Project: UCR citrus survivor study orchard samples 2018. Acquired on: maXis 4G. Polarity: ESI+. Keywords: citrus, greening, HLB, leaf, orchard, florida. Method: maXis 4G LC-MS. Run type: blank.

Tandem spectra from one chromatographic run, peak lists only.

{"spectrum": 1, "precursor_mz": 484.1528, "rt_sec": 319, "peakList": [[213.057, 28], [229.047, 15], [229.086, 26], [243.106, 22], [255.065, 11], [259.095, 100], [260.100, 28], [273.080, 12], [378.111, 20], [379.126, 12]]}

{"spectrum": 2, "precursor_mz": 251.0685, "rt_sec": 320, "peakList": [[138.940, 5], [143.040, 4], [149.084, 4], [181.139, 5], [183.032, 3], [193.081, 5], [195.065, 4], [217.953, 3], [237.058, 4], [251.069, 100]]}

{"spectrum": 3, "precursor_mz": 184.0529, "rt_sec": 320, "peakList": [[97.969, 28], [143.022, 30], [152.022, 27], [161.035, 57], [168.830, 24], [170.040, 100], [172.091, 34], [179.046, 75], [182.049, 97], [184.051, 22]]}

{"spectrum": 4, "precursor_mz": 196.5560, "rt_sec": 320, "peakList": [[134.022, 10], [143.025, 15], [147.037, 7], [152.032, 15], [156.089, 8], [161.036, 62], [170.040, 100], [179.045, 22], [182.052, 31], [193.057, 28]]}

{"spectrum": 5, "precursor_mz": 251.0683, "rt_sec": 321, "peakList": [[80.949, 2], [95.080, 2], [113.058, 2], [173.099, 2], [179.065, 2], [195.063, 5], [219.062, 2], [229.084, 5], [243.121, 2], [251.070, 100]]}

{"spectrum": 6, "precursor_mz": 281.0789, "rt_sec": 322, "peakList": [[157.017, 4], [175.040, 4], [179.184, 5], [181.068, 4], [185.097, 3], [200.046, 4], [233.062, 4], [238.088, 4], [258.079, 8], [281.079, 100]]}

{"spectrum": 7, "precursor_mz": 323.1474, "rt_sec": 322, "peakList": [[183.078, 11], [211.076, 10], [213.050, 8], [229.087, 16], [241.046, 15], [281.079, 100], [282.082, 15], [297.109, 9], [299.094, 25], [323.149, 47]]}

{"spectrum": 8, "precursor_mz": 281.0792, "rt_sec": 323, "peakList": [[159.023, 4], [169.051, 5], [175.147, 6], [202.026, 8], [225.070, 5], [231.034, 5], [263.067, 6], [278.693, 5], [279.124, 5], [281.079, 100]]}

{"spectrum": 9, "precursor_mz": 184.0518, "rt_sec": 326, "peakList": [[126.004, 24], [143.024, 29], [152.032, 48], [154.081, 24], [156.136, 29], [161.035, 30], [170.042, 65], [173.045, 30], [179.048, 95], [182.051, 100]]}

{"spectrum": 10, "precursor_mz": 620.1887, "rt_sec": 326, "peakList": [[239.050, 64], [290.078, 88], [295.153, 69], [361.227, 63], [380.114, 75], [384.130, 67], [400.098, 71], [401.137, 100], [402.127, 69], [491.146, 95]]}

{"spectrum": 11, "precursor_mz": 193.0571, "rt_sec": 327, "peakList": [[129.027, 20], [134.018, 43], [135.044, 39], [152.035, 50], [156.048, 19], [161.036, 67], [161.133, 19], [170.039, 57], [179.047, 100], [184.183, 20]]}

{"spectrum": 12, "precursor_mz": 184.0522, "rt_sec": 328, "peakList": [[152.031, 76], [159.967, 26], [161.035, 76], [163.113, 28], [164.048, 32], [166.177, 33], [167.085, 28], [170.040, 79], [177.049, 38], [182.051, 100]]}

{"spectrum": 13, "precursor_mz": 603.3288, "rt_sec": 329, "peakList": [[81.030, 21], [125.057, 17], [243.172, 25], [281.077, 25], [345.239, 100], [346.244, 25], [349.142, 49], [386.107, 16], [491.142, 21], [491.656, 11]]}

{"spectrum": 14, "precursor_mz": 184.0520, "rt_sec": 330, "peakList": [[129.068, 26], [141.961, 64], [152.028, 56], [155.087, 30], [159.972, 38], [161.036, 90], [165.055, 37], [170.040, 100], [174.988, 27], [179.049, 57]]}

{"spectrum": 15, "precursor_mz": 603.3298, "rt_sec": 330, "peakList": [[81.031, 17], [125.059, 39], [243.171, 57], [244.173, 14], [281.075, 20], [345.239, 100], [346.249, 27], [349.141, 39], [386.116, 12], [395.111, 11]]}

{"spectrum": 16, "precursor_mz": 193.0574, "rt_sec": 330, "peakList": [[128.952, 22], [134.022, 12], [134.050, 12], [135.043, 31], [152.033, 53], [161.042, 32], [170.041, 100], [179.042, 15], [182.051, 33], [187.064, 14]]}

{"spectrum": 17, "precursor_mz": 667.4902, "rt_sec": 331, "peakList": [[81.033, 13], [125.058, 23], [141.024, 9], [243.172, 38], [244.177, 12], [343.226, 13], [345.240, 100], [346.243, 37], [349.146, 19], [350.147, 11]]}

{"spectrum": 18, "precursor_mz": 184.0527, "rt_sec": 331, "peakList": [[97.969, 41], [128.953, 24], [142.076, 19], [152.029, 40], [159.977, 30], [161.036, 62], [165.047, 18], [170.043, 100], [181.030, 20], [182.056, 38]]}

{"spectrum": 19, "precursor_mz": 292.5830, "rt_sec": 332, "peakList": [[193.988, 3], [251.068, 100], [252.072, 14], [269.081, 23], [290.078, 6]]}

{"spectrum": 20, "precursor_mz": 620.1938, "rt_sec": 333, "peakList": [[241.081, 59], [257.089, 67], [272.075, 83], [275.075, 74], [278.052, 70], [327.057, 66], [384.113, 60], [393.294, 100], [401.111, 78], [506.157, 88]]}

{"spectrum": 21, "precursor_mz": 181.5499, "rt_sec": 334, "peakList": [[89.964, 31], [113.968, 28], [123.037, 36], [123.081, 46], [150.037, 29], [159.042, 33], [163.114, 31], [168.047, 50], [177.047, 100], [178.055, 30]]}

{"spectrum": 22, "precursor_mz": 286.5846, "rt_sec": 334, "peakList": [[123.080, 14], [213.056, 19], [229.087, 48], [266.071, 31], [267.033, 10], [274.005, 9], [274.087, 13], [275.075, 100], [279.069, 10], [283.099, 10]]}

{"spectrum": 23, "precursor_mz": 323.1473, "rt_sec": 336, "peakList": [[183.070, 6], [217.051, 6], [242.064, 6], [281.079, 100], [282.086, 17], [283.080, 7], [290.076, 12], [297.125, 12], [299.085, 11], [323.148, 62]]}

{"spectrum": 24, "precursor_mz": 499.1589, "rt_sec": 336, "peakList": [[227.069, 17], [229.086, 26], [251.069, 33], [259.097, 100], [267.097, 26], [268.106, 43], [269.100, 21], [371.112, 23], [386.103, 22], [393.118, 22]]}

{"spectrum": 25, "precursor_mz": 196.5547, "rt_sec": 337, "peakList": [[112.029, 10], [115.057, 8], [152.030, 50], [161.036, 100], [165.069, 10], [168.057, 13], [170.041, 94], [179.048, 39], [182.052, 31], [193.060, 24]]}

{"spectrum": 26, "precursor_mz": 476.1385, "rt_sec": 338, "peakList": [[229.087, 11], [245.120, 7], [251.069, 100], [252.072, 10], [269.079, 19], [371.102, 10], [380.108, 4]]}

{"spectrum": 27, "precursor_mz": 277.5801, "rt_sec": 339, "peakList": [[150.034, 20], [161.106, 31], [168.044, 27], [211.073, 28], [229.089, 57], [254.070, 26], [258.080, 22], [266.071, 100], [267.033, 25], [275.076, 61]]}

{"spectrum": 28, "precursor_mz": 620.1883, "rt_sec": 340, "peakList": [[289.094, 90], [358.121, 82], [361.241, 80], [373.063, 93], [388.136, 83], [395.105, 85], [401.123, 100], [491.152, 87], [506.145, 88], [507.143, 95]]}

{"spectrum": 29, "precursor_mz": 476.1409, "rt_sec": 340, "peakList": [[229.087, 15], [230.090, 3], [245.118, 9], [251.068, 100], [252.072, 7], [269.080, 19], [371.103, 9]]}

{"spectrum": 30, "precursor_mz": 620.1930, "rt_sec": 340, "peakList": [[259.161, 50], [280.070, 51], [296.086, 40], [298.061, 41], [376.127, 41], [384.128, 56], [401.038, 44], [401.108, 100], [506.148, 60], [506.659, 56]]}

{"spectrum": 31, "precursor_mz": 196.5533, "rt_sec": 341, "peakList": [[143.024, 29], [152.030, 54], [161.036, 100], [169.065, 26], [170.041, 86], [173.043, 17], [179.046, 28], [182.057, 18], [185.053, 27], [193.055, 36]]}

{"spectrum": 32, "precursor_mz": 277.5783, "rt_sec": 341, "peakList": [[144.014, 20], [156.988, 21], [169.063, 19], [177.051, 30], [213.056, 38], [229.088, 22], [248.051, 21], [257.152, 20], [266.069, 49], [275.074, 100]]}

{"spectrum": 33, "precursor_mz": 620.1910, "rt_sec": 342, "peakList": [[263.084, 64], [265.073, 56], [267.027, 54], [274.084, 56], [336.994, 63], [387.144, 56], [401.113, 90], [410.122, 67], [501.149, 61], [506.143, 100]]}

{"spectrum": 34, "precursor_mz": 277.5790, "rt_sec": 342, "peakList": [[185.060, 44], [229.085, 21], [248.060, 16], [257.068, 38], [265.082, 17], [266.068, 34], [269.037, 15], [273.078, 21], [274.086, 60], [275.077, 100]]}

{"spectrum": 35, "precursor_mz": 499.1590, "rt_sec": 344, "peakList": [[189.055, 27], [229.052, 15], [243.099, 54], [252.067, 52], [259.095, 100], [267.094, 65], [268.104, 36], [269.087, 18], [288.081, 15], [371.102, 20]]}

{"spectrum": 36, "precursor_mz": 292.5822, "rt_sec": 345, "peakList": [[215.076, 4], [251.069, 100], [252.073, 13], [269.077, 16], [281.076, 3]]}

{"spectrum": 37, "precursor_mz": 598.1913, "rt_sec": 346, "peakList": [[243.175, 36], [285.044, 41], [303.056, 37], [345.244, 100], [369.116, 39], [371.101, 34], [372.117, 40], [379.125, 51], [483.652, 45], [484.158, 71]]}

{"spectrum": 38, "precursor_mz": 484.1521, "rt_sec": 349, "peakList": [[217.053, 7], [229.049, 10], [229.087, 17], [243.104, 27], [244.108, 6], [245.122, 6], [253.075, 13], [259.096, 100], [260.099, 22], [369.103, 8]]}

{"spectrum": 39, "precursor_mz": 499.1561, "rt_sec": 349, "peakList": [[243.101, 37], [259.099, 100], [260.101, 46], [267.095, 32], [268.104, 58], [269.105, 32], [288.079, 31], [372.111, 38], [384.109, 75], [386.117, 46]]}

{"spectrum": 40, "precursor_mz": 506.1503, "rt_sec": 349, "peakList": [[251.069, 50], [252.073, 6], [259.099, 35], [265.083, 30], [266.088, 9], [269.078, 10], [281.078, 100], [282.079, 12], [299.090, 36], [300.097, 8]]}

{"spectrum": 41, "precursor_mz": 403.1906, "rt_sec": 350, "peakList": [[229.081, 47], [266.067, 35], [275.076, 54], [281.087, 35], [299.099, 25], [335.129, 38], [371.108, 56], [377.120, 33], [393.122, 29], [403.192, 100]]}

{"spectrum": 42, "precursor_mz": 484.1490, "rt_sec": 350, "peakList": [[213.057, 14], [229.048, 13], [229.086, 17], [243.103, 35], [251.071, 14], [252.071, 25], [253.078, 16], [259.097, 100], [369.109, 15], [379.119, 22]]}

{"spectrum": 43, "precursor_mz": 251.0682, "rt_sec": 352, "peakList": [[98.063, 4], [135.064, 5], [154.032, 4], [163.117, 4], [176.980, 3], [187.218, 4], [195.066, 12], [218.153, 4], [249.184, 9], [251.070, 100]]}

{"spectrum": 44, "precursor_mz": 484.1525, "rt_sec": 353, "peakList": [[227.069, 13], [229.086, 17], [243.105, 20], [252.069, 16], [253.077, 11], [259.097, 100], [260.100, 14], [369.101, 14], [378.109, 10], [379.116, 19]]}

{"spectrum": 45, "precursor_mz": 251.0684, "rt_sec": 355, "peakList": [[121.031, 4], [137.096, 3], [139.012, 3], [143.107, 4], [145.106, 3], [195.065, 6], [206.933, 3], [232.994, 4], [249.180, 4], [251.071, 100]]}

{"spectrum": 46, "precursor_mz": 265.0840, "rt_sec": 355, "peakList": [[134.054, 7], [134.099, 6], [146.996, 6], [182.052, 8], [202.978, 6], [218.068, 26], [232.077, 9], [245.069, 7], [256.296, 7], [265.087, 100]]}

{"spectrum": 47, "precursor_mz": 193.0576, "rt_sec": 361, "peakList": [[109.104, 48], [133.064, 50], [134.037, 43], [143.975, 39], [152.027, 61], [165.070, 43], [170.041, 92], [179.047, 100], [183.076, 45], [193.058, 58]]}

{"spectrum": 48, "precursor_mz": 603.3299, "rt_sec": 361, "peakList": [[81.031, 29], [125.057, 15], [147.115, 10], [243.173, 35], [261.180, 7], [281.079, 11], [345.242, 100], [346.245, 25], [349.141, 33], [386.113, 7]]}

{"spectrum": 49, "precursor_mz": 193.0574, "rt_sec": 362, "peakList": [[99.042, 33], [133.060, 31], [143.023, 34], [152.030, 100], [152.061, 43], [161.038, 90], [170.044, 65], [179.056, 28], [181.065, 36], [191.059, 32]]}

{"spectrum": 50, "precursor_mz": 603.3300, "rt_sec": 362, "peakList": [[81.031, 22], [125.057, 23], [183.100, 14], [229.087, 12], [243.173, 62], [281.078, 12], [345.242, 100], [346.243, 28], [349.142, 51], [386.107, 23]]}

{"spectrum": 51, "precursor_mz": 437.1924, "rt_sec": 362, "peakList": [[99.983, 79], [120.131, 63], [155.003, 61], [213.056, 61], [229.085, 100], [329.996, 61], [340.027, 60], [373.074, 60], [392.667, 70], [403.147, 95]]}

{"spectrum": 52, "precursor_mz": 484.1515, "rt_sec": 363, "peakList": [[189.054, 20], [217.051, 12], [229.085, 35], [243.101, 29], [253.075, 16], [259.097, 100], [260.103, 23], [273.080, 11], [369.104, 22], [379.119, 14]]}

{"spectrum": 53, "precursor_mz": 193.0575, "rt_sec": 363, "peakList": [[131.052, 11], [133.041, 11], [152.032, 13], [157.062, 11], [161.037, 69], [170.041, 100], [179.052, 30], [181.073, 9], [184.041, 18], [187.042, 15]]}

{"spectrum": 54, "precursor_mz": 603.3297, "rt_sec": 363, "peakList": [[81.031, 26], [125.058, 20], [183.102, 10], [243.172, 47], [281.081, 18], [345.240, 100], [346.242, 16], [349.142, 37], [386.112, 25], [491.143, 14]]}

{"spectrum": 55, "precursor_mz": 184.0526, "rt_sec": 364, "peakList": [[129.039, 23], [130.958, 19], [132.031, 20], [134.024, 22], [141.037, 20], [152.033, 34], [153.965, 22], [170.043, 100], [181.033, 21], [182.050, 30]]}

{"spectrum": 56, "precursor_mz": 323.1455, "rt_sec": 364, "peakList": [[128.064, 8], [213.052, 10], [239.067, 10], [260.100, 9], [281.079, 100], [282.083, 14], [299.091, 29], [301.167, 8], [302.088, 12], [323.149, 59]]}

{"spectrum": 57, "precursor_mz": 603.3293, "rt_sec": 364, "peakList": [[81.031, 21], [125.055, 7], [243.172, 33], [244.173, 7], [281.076, 14], [345.240, 100], [346.247, 30], [349.142, 46], [386.108, 18], [491.149, 11]]}

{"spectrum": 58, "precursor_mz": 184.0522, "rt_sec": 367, "peakList": [[97.969, 40], [97.993, 21], [114.959, 23], [134.021, 29], [143.026, 41], [152.029, 29], [153.068, 25], [161.036, 100], [170.043, 82], [182.050, 35]]}

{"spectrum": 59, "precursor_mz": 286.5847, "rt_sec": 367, "peakList": [[129.029, 11], [181.997, 10], [214.062, 12], [229.088, 83], [245.016, 11], [257.066, 24], [266.068, 69], [275.074, 100], [283.093, 12], [285.046, 14]]}

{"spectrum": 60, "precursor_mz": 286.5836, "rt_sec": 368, "peakList": [[101.054, 12], [159.048, 11], [175.039, 19], [229.018, 12], [229.087, 100], [253.019, 16], [257.068, 23], [266.040, 11], [266.070, 75], [275.076, 62]]}

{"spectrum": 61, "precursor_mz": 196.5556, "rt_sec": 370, "peakList": [[143.025, 17], [152.033, 26], [157.064, 13], [161.036, 87], [170.039, 51], [179.047, 100], [184.051, 12], [191.030, 13], [193.053, 15], [193.080, 12]]}

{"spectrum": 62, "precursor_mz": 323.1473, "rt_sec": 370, "peakList": [[183.080, 8], [213.053, 7], [259.093, 6], [281.079, 100], [282.085, 29], [290.080, 10], [297.108, 8], [299.087, 19], [321.240, 7], [323.148, 95]]}

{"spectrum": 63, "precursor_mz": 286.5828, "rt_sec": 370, "peakList": [[176.046, 10], [185.056, 10], [223.049, 12], [229.086, 100], [255.037, 14], [257.062, 13], [266.074, 42], [275.073, 40], [280.935, 10], [284.098, 15]]}

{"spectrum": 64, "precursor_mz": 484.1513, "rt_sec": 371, "peakList": [[229.054, 14], [229.086, 51], [243.102, 16], [252.070, 13], [253.075, 20], [259.099, 100], [260.103, 14], [369.103, 15], [370.120, 12], [378.113, 16]]}

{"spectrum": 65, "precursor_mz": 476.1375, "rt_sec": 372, "peakList": [[213.053, 6], [229.089, 25], [230.092, 4], [245.119, 9], [251.069, 100], [252.072, 15], [257.062, 4], [269.080, 24], [371.104, 14], [380.104, 3]]}

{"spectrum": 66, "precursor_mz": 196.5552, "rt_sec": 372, "peakList": [[115.031, 15], [120.024, 8], [143.022, 19], [152.031, 30], [161.037, 54], [170.041, 100], [173.042, 9], [179.047, 21], [182.050, 15], [193.059, 15]]}

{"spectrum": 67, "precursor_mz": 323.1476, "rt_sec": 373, "peakList": [[229.087, 12], [239.071, 11], [255.061, 10], [271.095, 10], [281.078, 100], [282.082, 33], [290.082, 13], [299.085, 15], [301.091, 9], [323.148, 49]]}

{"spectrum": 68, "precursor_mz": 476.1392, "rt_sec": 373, "peakList": [[229.085, 17], [230.092, 4], [245.120, 9], [246.118, 4], [251.068, 100], [252.073, 7], [269.079, 18], [270.079, 5], [371.101, 14]]}

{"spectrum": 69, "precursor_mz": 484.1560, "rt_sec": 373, "peakList": [[205.058, 11], [229.088, 27], [251.064, 14], [259.098, 100], [260.097, 13], [273.076, 16], [285.043, 16], [363.725, 11], [370.113, 14], [378.109, 16]]}

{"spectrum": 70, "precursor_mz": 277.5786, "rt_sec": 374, "peakList": [[113.095, 16], [130.036, 20], [157.043, 18], [211.124, 21], [214.067, 18], [266.072, 41], [267.283, 18], [268.069, 16], [274.052, 17], [275.077, 100]]}

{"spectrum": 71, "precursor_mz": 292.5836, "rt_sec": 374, "peakList": [[182.070, 3], [229.086, 5], [249.196, 3], [251.069, 100], [252.075, 12], [269.078, 38], [273.080, 5], [282.086, 4], [289.007, 3]]}

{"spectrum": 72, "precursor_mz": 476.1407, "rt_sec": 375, "peakList": [[229.082, 6], [245.118, 7], [251.030, 4], [251.068, 100], [252.074, 9], [266.068, 5], [269.078, 24], [275.074, 5], [371.105, 12], [380.110, 4]]}

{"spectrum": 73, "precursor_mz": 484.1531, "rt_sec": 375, "peakList": [[189.054, 24], [205.050, 21], [229.047, 22], [229.088, 52], [243.103, 18], [251.067, 18], [252.071, 17], [259.098, 100], [260.092, 17], [266.067, 20]]}

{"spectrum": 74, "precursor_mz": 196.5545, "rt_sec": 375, "peakList": [[125.015, 11], [143.026, 13], [146.012, 13], [152.029, 58], [155.084, 12], [161.038, 100], [170.042, 87], [179.044, 43], [182.054, 13], [184.055, 13]]}

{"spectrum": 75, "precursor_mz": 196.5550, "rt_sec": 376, "peakList": [[128.059, 11], [134.023, 16], [143.024, 31], [152.029, 72], [155.084, 15], [161.036, 62], [170.042, 100], [179.048, 39], [182.050, 35], [184.054, 9]]}

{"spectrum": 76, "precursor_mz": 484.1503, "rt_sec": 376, "peakList": [[189.051, 11], [213.051, 10], [229.083, 16], [243.103, 16], [251.069, 13], [259.099, 100], [260.107, 15], [275.072, 17], [303.060, 14], [379.114, 13]]}

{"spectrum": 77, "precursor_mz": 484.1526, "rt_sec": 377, "peakList": [[189.053, 12], [229.055, 9], [229.084, 20], [243.103, 26], [251.068, 20], [259.097, 100], [273.079, 12], [369.107, 13], [378.112, 20], [379.123, 16]]}

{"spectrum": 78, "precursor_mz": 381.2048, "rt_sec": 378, "peakList": [[187.073, 19], [257.063, 21], [257.083, 30], [266.069, 15], [271.087, 16], [275.075, 24], [313.144, 92], [343.049, 17], [371.105, 100], [372.075, 18]]}

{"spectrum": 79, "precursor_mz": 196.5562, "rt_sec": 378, "peakList": [[134.019, 23], [143.027, 53], [150.016, 13], [152.030, 27], [161.038, 56], [169.064, 14], [170.040, 100], [173.042, 13], [179.046, 35], [193.057, 17]]}

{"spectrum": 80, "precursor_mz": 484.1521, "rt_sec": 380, "peakList": [[229.087, 49], [243.102, 15], [251.067, 25], [252.071, 22], [259.097, 100], [264.072, 15], [282.079, 13], [369.101, 16], [371.106, 12], [379.121, 22]]}

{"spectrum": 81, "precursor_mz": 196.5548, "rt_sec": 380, "peakList": [[134.023, 16], [143.023, 30], [150.017, 14], [152.031, 23], [155.089, 15], [161.037, 100], [170.042, 95], [179.045, 53], [182.048, 16], [193.055, 11]]}

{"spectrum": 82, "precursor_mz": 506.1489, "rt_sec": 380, "peakList": [[245.121, 5], [251.069, 55], [252.073, 4], [259.097, 16], [260.101, 4], [265.085, 26], [269.079, 10], [281.079, 100], [282.082, 14], [299.087, 17]]}

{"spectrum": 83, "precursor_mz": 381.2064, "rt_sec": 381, "peakList": [[155.088, 17], [159.911, 15], [183.077, 19], [211.078, 20], [215.035, 16], [257.072, 33], [313.148, 66], [314.140, 17], [371.106, 100], [381.212, 25]]}

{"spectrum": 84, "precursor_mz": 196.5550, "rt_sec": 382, "peakList": [[134.021, 18], [143.029, 21], [152.032, 31], [155.091, 19], [161.035, 100], [170.041, 75], [179.048, 41], [182.052, 12], [184.053, 16], [193.057, 19]]}

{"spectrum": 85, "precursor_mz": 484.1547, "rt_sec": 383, "peakList": [[189.053, 18], [229.082, 45], [251.069, 21], [252.074, 19], [259.097, 100], [264.070, 35], [369.100, 30], [370.078, 17], [371.104, 20], [379.116, 19]]}

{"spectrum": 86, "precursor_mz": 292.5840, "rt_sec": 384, "peakList": [[251.068, 100], [252.070, 14], [269.079, 24], [270.085, 4], [285.127, 3]]}

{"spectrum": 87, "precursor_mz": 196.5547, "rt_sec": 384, "peakList": [[134.020, 28], [139.040, 14], [142.048, 17], [143.026, 48], [152.030, 38], [157.065, 14], [161.037, 100], [170.043, 43], [179.044, 21], [182.050, 28]]}

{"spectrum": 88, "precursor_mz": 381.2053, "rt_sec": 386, "peakList": [[159.046, 11], [229.085, 16], [243.072, 11], [257.079, 23], [259.090, 11], [266.073, 15], [313.147, 47], [371.106, 100], [371.307, 11], [381.209, 16]]}

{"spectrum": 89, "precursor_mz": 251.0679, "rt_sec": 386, "peakList": [[129.965, 6], [140.074, 7], [165.052, 7], [193.101, 6], [195.133, 6], [196.980, 7], [209.047, 7], [212.927, 5], [229.079, 6], [251.072, 100]]}

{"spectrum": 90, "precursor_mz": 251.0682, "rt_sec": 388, "peakList": [[94.039, 3], [111.005, 5], [115.957, 4], [135.043, 5], [143.994, 3], [145.100, 6], [193.089, 5], [195.063, 4], [251.071, 100]]}

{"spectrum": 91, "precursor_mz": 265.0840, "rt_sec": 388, "peakList": [[85.060, 82], [124.015, 57], [149.010, 51], [159.030, 100], [195.056, 58], [196.093, 51], [202.057, 64], [207.019, 51], [218.070, 94], [249.115, 54]]}

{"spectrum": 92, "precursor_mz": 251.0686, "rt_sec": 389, "peakList": [[82.982, 2], [134.021, 5], [175.151, 2], [177.056, 3], [186.008, 3], [195.067, 2], [202.059, 4], [246.910, 3], [249.107, 4], [251.070, 100]]}

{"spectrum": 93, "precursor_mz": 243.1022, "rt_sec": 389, "peakList": [[131.049, 42], [159.044, 9], [175.039, 13], [185.060, 14], [187.038, 29], [189.055, 73], [190.059, 9], [201.053, 31], [213.054, 10], [243.103, 100]]}

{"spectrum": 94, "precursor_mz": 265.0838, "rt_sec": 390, "peakList": [[129.072, 12], [150.032, 19], [177.044, 16], [182.049, 18], [195.054, 27], [218.064, 12], [218.940, 12], [240.953, 12], [255.075, 13], [265.080, 100]]}

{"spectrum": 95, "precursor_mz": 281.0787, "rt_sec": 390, "peakList": [[139.146, 7], [158.021, 8], [160.116, 8], [211.076, 7], [229.088, 7], [259.043, 11], [259.082, 10], [260.988, 8], [270.094, 7], [281.080, 100]]}

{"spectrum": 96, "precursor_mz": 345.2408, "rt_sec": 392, "peakList": [[81.029, 72], [125.059, 62], [147.120, 16], [163.156, 18], [197.035, 16], [213.020, 20], [219.063, 20], [243.175, 100], [261.178, 21], [345.236, 54]]}

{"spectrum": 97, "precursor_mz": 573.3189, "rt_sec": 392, "peakList": [[81.030, 15], [125.058, 27], [149.134, 7], [183.098, 13], [243.170, 32], [244.179, 18], [327.160, 6], [345.240, 100], [346.247, 29], [349.140, 64]]}

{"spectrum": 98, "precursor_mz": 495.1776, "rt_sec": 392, "peakList": [[251.068, 44], [252.072, 6], [265.083, 100], [266.084, 11], [267.100, 35], [268.100, 5], [269.077, 13], [285.116, 6]]}

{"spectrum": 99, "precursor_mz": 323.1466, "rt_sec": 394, "peakList": [[175.039, 12], [239.068, 23], [265.080, 13], [281.079, 100], [282.083, 33], [290.081, 18], [294.066, 15], [299.093, 22], [304.089, 12], [323.143, 57]]}

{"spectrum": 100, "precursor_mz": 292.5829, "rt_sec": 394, "peakList": [[212.265, 4], [229.087, 5], [251.027, 4], [251.069, 100], [252.071, 15], [269.078, 22], [270.082, 3], [290.081, 3]]}

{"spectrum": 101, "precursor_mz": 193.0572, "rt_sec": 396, "peakList": [[98.989, 21], [115.055, 19], [133.042, 18], [134.020, 18], [143.026, 38], [152.032, 37], [161.038, 65], [170.041, 100], [179.048, 35], [193.058, 27]]}

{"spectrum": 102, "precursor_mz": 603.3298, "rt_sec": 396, "peakList": [[81.031, 20], [125.058, 26], [243.173, 28], [281.078, 11], [345.244, 100], [346.246, 23], [349.145, 39], [369.110, 12], [386.105, 12], [491.146, 13]]}

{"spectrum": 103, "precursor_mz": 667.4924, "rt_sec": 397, "peakList": [[81.030, 13], [125.059, 15], [156.811, 7], [183.106, 8], [229.068, 7], [296.080, 7], [345.242, 100], [346.241, 15], [347.251, 12], [349.139, 25]]}

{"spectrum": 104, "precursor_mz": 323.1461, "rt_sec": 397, "peakList": [[155.086, 9], [229.090, 13], [241.049, 16], [268.071, 8], [271.095, 10], [281.079, 100], [282.087, 22], [299.083, 15], [300.090, 12], [323.147, 69]]}

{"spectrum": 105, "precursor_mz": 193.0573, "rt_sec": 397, "peakList": [[128.062, 32], [129.009, 30], [135.044, 77], [143.024, 28], [152.028, 45], [161.037, 55], [170.043, 100], [172.064, 33], [179.048, 89], [193.056, 86]]}

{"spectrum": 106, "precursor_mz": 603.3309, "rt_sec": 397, "peakList": [[81.031, 46], [125.057, 40], [147.116, 10], [243.172, 43], [281.074, 11], [340.010, 9], [345.239, 100], [346.250, 52], [349.143, 77], [491.653, 9]]}

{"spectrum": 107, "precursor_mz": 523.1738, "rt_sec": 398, "peakList": [[179.069, 9], [259.092, 16], [265.081, 90], [266.086, 31], [267.102, 47], [272.784, 10], [281.080, 100], [282.086, 10], [285.110, 17], [498.491, 10]]}

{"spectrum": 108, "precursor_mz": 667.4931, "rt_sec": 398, "peakList": [[81.032, 8], [125.059, 11], [203.187, 7], [243.172, 30], [251.066, 6], [301.072, 6], [345.242, 100], [346.245, 25], [349.138, 42], [520.025, 5]]}

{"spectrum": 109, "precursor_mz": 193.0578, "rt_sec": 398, "peakList": [[107.048, 20], [134.022, 25], [135.042, 28], [152.031, 47], [161.037, 77], [170.040, 100], [178.055, 22], [179.040, 26], [184.051, 25], [185.061, 37]]}

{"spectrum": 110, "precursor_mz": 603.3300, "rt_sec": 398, "peakList": [[81.032, 16], [125.058, 25], [243.173, 26], [244.179, 11], [281.081, 16], [345.241, 100], [346.246, 31], [349.142, 37], [361.054, 6], [371.101, 7]]}

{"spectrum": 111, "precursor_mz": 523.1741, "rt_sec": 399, "peakList": [[229.091, 7], [265.086, 100], [266.086, 18], [267.103, 18], [275.079, 6], [281.079, 42], [282.073, 6], [299.082, 9], [371.101, 6], [420.145, 8]]}

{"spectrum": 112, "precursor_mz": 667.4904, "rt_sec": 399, "peakList": [[81.033, 21], [81.072, 11], [125.059, 18], [243.171, 17], [345.245, 100], [346.245, 16], [349.138, 40], [350.146, 17], [363.240, 10], [426.137, 13]]}

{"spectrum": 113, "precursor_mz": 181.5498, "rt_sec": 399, "peakList": [[102.951, 43], [112.027, 44], [141.026, 51], [158.968, 35], [159.041, 47], [159.962, 46], [168.045, 58], [170.042, 75], [171.991, 40], [177.044, 100]]}

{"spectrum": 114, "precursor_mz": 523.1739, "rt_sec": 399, "peakList": [[135.118, 5], [159.036, 6], [265.083, 100], [266.089, 15], [267.102, 26], [281.080, 51], [285.042, 5], [299.090, 20], [405.124, 5], [420.124, 5]]}

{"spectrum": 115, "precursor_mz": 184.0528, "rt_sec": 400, "peakList": [[97.969, 41], [113.963, 36], [119.961, 25], [152.029, 37], [159.974, 40], [165.069, 23], [170.041, 100], [173.043, 43], [179.048, 35], [182.050, 50]]}

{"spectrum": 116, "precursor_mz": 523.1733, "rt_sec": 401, "peakList": [[229.085, 10], [230.088, 8], [265.082, 100], [266.087, 9], [267.100, 19], [280.107, 8], [281.080, 73], [285.111, 9], [299.092, 10], [371.106, 11]]}

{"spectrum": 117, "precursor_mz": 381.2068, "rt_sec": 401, "peakList": [[109.098, 16], [257.080, 41], [266.069, 38], [275.078, 17], [303.059, 23], [304.231, 17], [313.099, 19], [313.147, 100], [314.144, 21], [371.112, 50]]}

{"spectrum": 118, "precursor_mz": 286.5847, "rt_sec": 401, "peakList": [[134.018, 14], [147.043, 13], [229.088, 85], [229.116, 21], [243.099, 14], [244.145, 14], [265.091, 21], [266.070, 34], [275.078, 100], [283.097, 18]]}
